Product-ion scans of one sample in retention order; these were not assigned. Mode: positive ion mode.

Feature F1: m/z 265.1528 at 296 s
Strong, above 20% of base peak	93.0688; 119.0835; 161.9747; 206.1147; 219.1435; 224.1241; 232.1188; 233.1293; 250.1369; 254.1393; 263.1464; 265.1510
Medium, 5-20%	105.0434; 124.1163; 142.0513; 164.0780; 183.0860; 188.0780; 191.0930; 195.1229; 197.1021; 207.1184; 208.1068; 211.1526; 215.1263; 224.0924; 230.0925; 236.1267; 243.1124; 252.1067; 252.2169; 253.8527; 261.1393

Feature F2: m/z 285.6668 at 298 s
Strong, above 20% of base peak	206.1170; 215.1211; 224.1281; 233.1319; 242.1367; 251.1438; 260.1464; 263.1534; 272.1577
Medium, 5-20%	86.9537; 105.0717; 109.1051; 133.1061; 148.0748; 157.1021; 161.1354; 166.0807; 191.0997; 195.0524; 199.0628; 212.1079; 216.1276; 233.7587; 236.1350; 238.0757; 239.1003; 242.1024; 245.1376; 252.1516; 253.1105; 254.1461; 257.1086; 265.1165; 267.0859; 269.1061; 283.1610

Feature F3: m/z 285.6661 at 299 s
Strong, above 20% of base peak	206.1149; 215.1214; 224.1267; 233.1303; 242.1362; 245.1371; 251.1397; 260.1476; 263.1511; 271.1256; 272.1574
Medium, 5-20%	119.0878; 135.1151; 137.0232; 151.0714; 161.1307; 164.0800; 169.0745; 178.0861; 184.1032; 189.2140; 191.1092; 197.1110; 198.1044; 201.1217; 203.0576; 217.0750; 225.1257; 233.0993; 243.1361; 253.1908; 254.1510; 271.2100; 274.1451; 277.1118

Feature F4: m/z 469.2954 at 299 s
Strong, above 20% of base peak	159.1152; 355.2650; 373.2760; 410.2614; 410.7558; 411.2189; 419.2666; 419.7677; 428.2691; 429.2325; 430.2335; 446.2806; 447.2428; 457.7883; 458.2894; 465.2515
Medium, 5-20%	81.0700; 119.0844; 135.1136; 195.1398; 213.1657; 356.2679; 393.2091; 399.2174; 401.2556; 401.7587; 412.2266; 420.2662; 428.7671; 431.2764; 446.7840; 448.2466; 448.7850; 449.2885; 458.7975; 466.2517

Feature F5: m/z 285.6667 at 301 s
Strong, above 20% of base peak	206.1163; 215.1198; 224.1254; 233.1306; 242.1322; 251.1398; 260.1439; 263.1511; 272.1511
Medium, 5-20%	81.0685; 109.1032; 133.0994; 137.0599; 138.0575; 147.1171; 157.1026; 161.1326; 164.0871; 168.0870; 170.0951; 174.0998; 179.1069; 183.0913; 184.1165; 187.1089; 196.1066; 197.1391; 200.1170; 203.1039; 225.1271; 237.0792; 247.1032; 254.1485; 265.1466; 271.1239; 274.1620

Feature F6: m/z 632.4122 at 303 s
Strong, above 20% of base peak	355.2631; 373.2713; 447.2386; 465.2505; 632.4154
Medium, 5-20%	121.1013; 145.0995; 207.1829; 209.1494; 222.1251; 261.1841; 269.1929; 303.1724; 315.1893; 319.2495; 337.2530; 356.2732; 357.2667; 374.2776; 391.2827; 393.2183; 411.2235; 417.2397; 429.2393; 430.2385; 431.2283; 448.1501; 449.4852; 543.3762; 605.3979; 614.3943; 614.9280; 629.3167; 630.3412; 630.3920; 630.4167

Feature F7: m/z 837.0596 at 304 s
Strong, above 20% of base peak	355.2644; 373.2774; 431.2769; 432.2812; 632.4154; 632.9165; 837.0570
Medium, 5-20%	337.2510; 356.2684; 374.2774; 411.2234; 426.3260; 429.2338; 447.2426; 448.2468; 465.2537; 466.2559; 633.4184
Weak, below 5%	159.1170; 391.2878; 633.9165; 641.4117; 820.5204

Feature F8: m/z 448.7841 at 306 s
Strong, above 20% of base peak	271.1761; 353.2516; 355.2637; 356.2710; 373.2722; 389.2738; 401.2509; 410.2560; 411.2237; 418.2562; 427.2162; 427.7629; 429.2339; 437.2734; 445.2235; 447.2472
Medium, 5-20%	144.0898; 157.0982; 173.1335; 185.1294; 199.1443; 225.1609; 355.1795; 371.2593; 391.2760; 401.7552; 409.2489; 418.7736; 419.7665; 428.7727; 430.2330; 431.3079; 436.7618; 446.2908; 446.3178; 446.7853

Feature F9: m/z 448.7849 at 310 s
Strong, above 20% of base peak	123.0807; 149.1286; 159.1148; 195.1198; 207.1388; 239.1844; 263.2040; 335.2445; 337.2509; 348.2679; 353.2457; 355.2635; 356.2636; 373.2732; 374.2818; 391.2842; 401.2425; 409.2467; 409.7391; 410.2525; 411.2292; 419.2687; 419.7611; 427.2149; 427.2645; 429.2341; 431.3157; 435.2599; 436.2685; 436.7702; 437.2821; 445.2248; 446.2147; 446.2657; 447.2436; 447.2715

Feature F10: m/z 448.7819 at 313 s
Strong, above 20% of base peak	353.2566; 355.2617; 389.2729; 410.2671; 428.2707; 429.2304; 430.2341; 436.2652; 437.2780; 437.7776; 446.2794; 446.7852; 447.2437
Medium, 5-20%	121.0996; 133.1018; 145.1031; 159.1187; 181.1243; 227.1783; 235.1668; 269.8698; 325.2530; 337.2507; 356.2687; 371.2666; 391.2908; 409.2547; 410.7573; 411.2193; 419.2632; 419.7737; 427.5185; 428.7638; 436.7688; 438.2768; 445.2274

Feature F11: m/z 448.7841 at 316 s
Strong, above 20% of base peak	95.0841; 133.0682; 353.2508; 419.2605; 429.2307; 437.2761; 446.2788; 447.2410
Medium, 5-20%	116.0686; 133.1039; 143.0854; 145.1012; 146.1061; 147.1200; 159.1165; 173.1320; 177.1272; 181.1279; 207.1432; 339.0186; 355.2687; 371.2579; 375.1831; 389.2696; 410.2604; 411.2172; 411.2914; 413.2508; 419.7736; 428.2400; 428.2887; 430.2302; 436.2606; 436.7647; 437.7764; 446.7569

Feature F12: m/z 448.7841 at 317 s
Strong, above 20% of base peak	133.0644; 215.1435; 353.2468; 355.2621; 356.2614; 374.2798; 393.2776; 401.2560; 410.2555; 410.7623; 411.2190; 414.2964; 419.2644; 428.2746; 429.2300; 437.2729; 437.7759; 446.2880; 447.2420
Medium, 5-20%	95.0852; 119.0827; 135.1189; 145.1021; 185.1332; 229.1622; 257.1921; 271.1255; 319.2424; 373.2707; 412.2869; 418.2564; 419.7664; 427.7619; 429.2743; 429.7722; 446.7867

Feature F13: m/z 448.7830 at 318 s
Strong, above 20% of base peak	165.0875; 247.1727; 277.2208; 355.2655; 373.2826; 401.2707; 409.2532; 410.2591; 411.2282; 418.7625; 419.2628; 428.2690; 428.7716; 429.2363; 429.2841; 437.2823; 437.7763; 446.2817; 446.7955; 447.1963; 447.2431
Medium, 5-20%	109.1008; 123.0853; 171.1438; 185.0994; 213.1647; 217.0749; 225.1619; 261.1845; 317.2160; 331.6523; 335.2221; 355.2290; 373.2343; 408.3042; 410.7380

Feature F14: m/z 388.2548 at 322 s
Strong, above 20% of base peak	157.1007; 159.1171; 167.1039; 173.1341; 197.1397; 257.1910; 275.2046; 337.2541; 353.2493; 354.2530; 355.2639; 371.2198; 371.2645; 373.2776; 388.2502
Medium, 5-20%	79.0543; 130.0485; 131.0819; 135.1160; 137.0946; 145.1016; 147.1193; 181.1047; 193.1611; 211.1454; 213.1684; 235.1695; 255.2070; 265.1978; 265.2325; 336.2403; 345.2130; 351.2220; 351.2445; 369.2330; 370.2495

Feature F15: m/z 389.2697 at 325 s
Strong, above 20% of base peak	159.1174; 335.2407; 353.2466; 355.2638; 371.2589; 373.2742; 389.2751
Medium, 5-20%	95.0863; 109.1026; 119.0838; 121.1024; 133.1021; 145.1023; 161.1349; 175.1460; 183.1167; 184.1236; 185.1359; 197.1311; 199.1497; 201.1615; 207.1369; 213.1673; 215.1471; 275.2021; 297.1895; 321.8123; 336.2329; 337.2526; 338.2575; 354.2544; 356.2725; 369.2382; 372.2605; 374.2709; 387.2495

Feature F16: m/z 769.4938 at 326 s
Strong, above 20% of base peak	279.2329; 280.2397; 355.2651; 356.2665; 373.2736; 374.2725; 407.2829; 409.2956
Medium, 5-20%	119.0860; 135.1208; 137.1358; 159.1164; 161.0990; 173.1335; 181.1235; 187.1540; 213.1236; 219.1424; 228.1326; 253.1841; 254.2003; 304.2018; 309.2581; 337.2564; 339.1882; 344.1926; 349.1518; 353.2472; 371.2606; 375.2767; 391.2842; 429.2556; 716.6713; 734.4421; 767.3992; 767.5176

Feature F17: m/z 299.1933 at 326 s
Strong, above 20% of base peak	299.1888
Medium, 5-20%	91.0503; 95.0653; 95.0864; 98.0678; 110.0475; 123.1255; 131.0648; 133.0993; 137.1273; 138.0655; 145.1012; 147.0714; 149.0994; 157.0853; 167.0167; 177.0410; 205.1001; 223.1768; 241.1350; 246.2350; 261.2312; 263.1598; 263.2361; 265.2134; 274.2173; 275.1200; 279.0961; 281.2324; 283.1712; 283.2595; 288.1220
Weak, below 5%	123.0866; 135.0766; 135.1151; 244.0692

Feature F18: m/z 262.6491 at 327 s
Strong, above 20% of base peak	91.0552; 95.0882; 113.0590; 132.0861; 149.1389; 156.0772; 183.1196; 191.1507; 206.1138; 216.1796; 223.1158; 224.1271; 229.0873; 233.1329; 239.1559; 241.1042; 241.1299; 242.1362; 244.1315; 244.9092; 251.1399; 253.0962; 253.1415; 261.1420
Medium, 5-20%	85.0641; 137.0730; 181.1234; 184.1010; 191.1079; 198.1298; 199.1356; 213.0906; 225.8417; 229.1601; 233.1761; 240.0607

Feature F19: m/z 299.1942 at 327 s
Strong, above 20% of base peak	79.0547; 81.0681; 84.0828; 95.0863; 106.0634; 110.0687; 115.1046; 118.0769; 131.1019; 133.0995; 147.0687; 151.0702; 153.0066; 156.0706; 159.0448; 161.1290; 163.1496; 190.1375; 210.0806; 210.1070; 211.1274; 213.1083; 213.7860; 225.1400; 239.1557; 239.2374; 245.1283; 261.2256; 268.1219; 270.1381; 271.1574; 277.1406; 279.2232; 281.1577; 283.1737; 297.1475

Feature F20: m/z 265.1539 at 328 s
Strong, above 20% of base peak	223.1202; 224.1265; 232.1216; 233.1311; 241.1305; 242.1353
Medium, 5-20%	87.0637; 107.0860; 134.9941; 154.0299; 157.0776; 161.1276; 170.0796; 175.1148; 185.0684; 189.0481; 197.1120; 201.1204; 205.1063; 206.1054; 214.1136; 215.1150; 217.0966; 231.1748; 232.1886; 234.1306; 242.0835; 245.1355; 250.1024; 251.1455; 253.0850; 253.1575; 254.1431; 256.1312; 258.9760; 263.1371

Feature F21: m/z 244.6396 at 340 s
Strong, above 20% of base peak	224.1268; 233.1315; 242.1368
Medium, 5-20%	215.1204
Weak, below 5%	235.1268

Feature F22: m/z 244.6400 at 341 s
Strong, above 20% of base peak	224.1259; 233.1313; 242.1340; 243.1367
Medium, 5-20%	119.0885; 165.0747; 166.0868; 170.0813; 171.1224; 180.0794; 191.1072; 196.0947; 206.1158; 207.1226; 213.1525; 215.1209; 222.0545; 233.8745; 235.1268; 239.1860
Weak, below 5%	81.0622; 95.0842; 146.0731; 159.1149; 167.0226; 169.1029; 177.0844; 195.0727; 234.1067; 234.1381

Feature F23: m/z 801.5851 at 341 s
Strong, above 20% of base peak	355.2633; 356.2670; 373.2752; 374.2778
Medium, 5-20%	213.1610; 337.2514; 357.2784; 391.2057; 391.2811; 393.2227
Weak, below 5%	175.1489; 375.2783; 389.1974

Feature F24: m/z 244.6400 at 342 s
Strong, above 20% of base peak	215.1259; 224.1239; 233.1302; 242.1359
Medium, 5-20%	119.0854; 161.0700; 171.0749; 176.0726; 178.0894; 180.0758; 193.0391; 206.1170; 225.1251; 233.0747; 235.1259; 237.1051; 243.1366
Weak, below 5%	81.0678; 82.0751; 97.9738; 107.0819; 122.0350; 151.1501; 165.0725; 183.1046; 187.0772; 197.1025; 200.1732; 208.1138; 214.1296; 215.1821

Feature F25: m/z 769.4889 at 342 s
Strong, above 20% of base peak	279.2342; 355.2638; 356.2681; 373.2726; 374.2773
Medium, 5-20%	161.1346; 245.1569; 357.2717; 391.2860
Weak, below 5%	171.1169; 273.1840; 337.2535; 375.2926

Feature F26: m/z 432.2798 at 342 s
Strong, above 20% of base peak	413.3062; 415.3208; 432.2809
Medium, 5-20%	121.0999; 129.0554; 131.0868; 159.1196; 160.1221; 185.1342; 201.1615; 207.1064; 227.1340; 238.1622; 253.1906; 257.2325; 297.2227; 301.2138; 355.2664; 356.2742; 368.1678; 374.3026; 379.3121; 395.2935; 396.2859; 412.2581; 414.3089; 415.2196; 415.2836; 416.3312; 430.2060
Weak, below 5%	150.0906; 191.1725; 235.1722; 279.1039; 360.2216; 430.3018

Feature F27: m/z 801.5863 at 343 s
Strong, above 20% of base peak	355.2639; 356.2692; 373.2753; 374.2792; 391.2829
Medium, 5-20%	136.1189; 147.1172; 159.1205; 199.1497; 213.1659; 227.1440; 245.1570; 259.1697; 261.1844; 337.2543; 355.1835; 357.2772; 373.2328; 389.2665; 391.2093; 393.2257; 398.2256; 409.2975; 465.2552; 799.5752; 801.5864
Weak, below 5%	86.0958; 115.0382; 159.0937; 247.1326; 254.2037; 274.2799; 352.1759; 394.2290; 543.1870; 738.5419

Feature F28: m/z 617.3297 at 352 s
Strong, above 20% of base peak	202.0839; 313.1514; 325.1537; 617.3330
Medium, 5-20%	148.0793; 281.1633; 314.1492; 315.1682; 327.1646; 357.2794; 387.2729; 597.3948; 615.3096
Weak, below 5%	149.1040; 150.0542; 150.1445; 163.1163; 181.1275; 183.1473; 184.0771; 190.0827; 198.0817; 203.0881; 219.1761; 318.9072; 331.1844; 337.2684; 340.2415; 359.8387; 373.2425; 448.2510; 462.3214; 533.3170; 587.2679; 603.3577; 615.3712

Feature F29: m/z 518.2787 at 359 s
Strong, above 20% of base peak	413.2385; 431.2498; 432.2525; 449.2580; 450.2556; 467.2628; 493.2455; 495.2631; 496.2698
Medium, 5-20%	132.1001; 133.1022; 137.0626; 147.0818; 173.1325; 257.1567; 305.1921; 371.2595; 385.2598; 395.2291; 429.2248; 429.3247; 439.2821; 447.2477; 465.2465; 466.2531; 477.2987; 485.2839; 486.2820; 494.2579; 495.1926; 497.2656; 499.3033; 515.2643; 515.2985; 515.3782; 516.3914

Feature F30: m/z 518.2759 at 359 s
Strong, above 20% of base peak	413.2432; 431.2446; 432.2498; 449.2577; 450.2539; 465.2549; 467.2681; 468.2741; 485.2906; 493.2506; 495.2683; 496.2654; 515.2844; 516.3124
Medium, 5-20%	125.0329; 129.0885; 132.0789; 159.0877; 169.1048; 201.1703; 205.1540; 217.1486; 358.2304; 370.1872; 393.1736; 447.2359; 452.2685; 466.2527; 471.3126; 494.2518; 497.2714; 499.0076; 499.2837; 503.3306; 504.3333; 515.3609

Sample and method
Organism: Mus musculus
Instrument: maXis
This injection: antibiotics: none; treatment: high-fat diet; strain: C57Bl/6; health: NASH, HCC, CD8KO; time: 11 months; extract: ethanol-water (9:1); material: feces; genotype: Cd8a knockout; method: reverse phase C18, ESI positive, maXis Impact HD
Dataset: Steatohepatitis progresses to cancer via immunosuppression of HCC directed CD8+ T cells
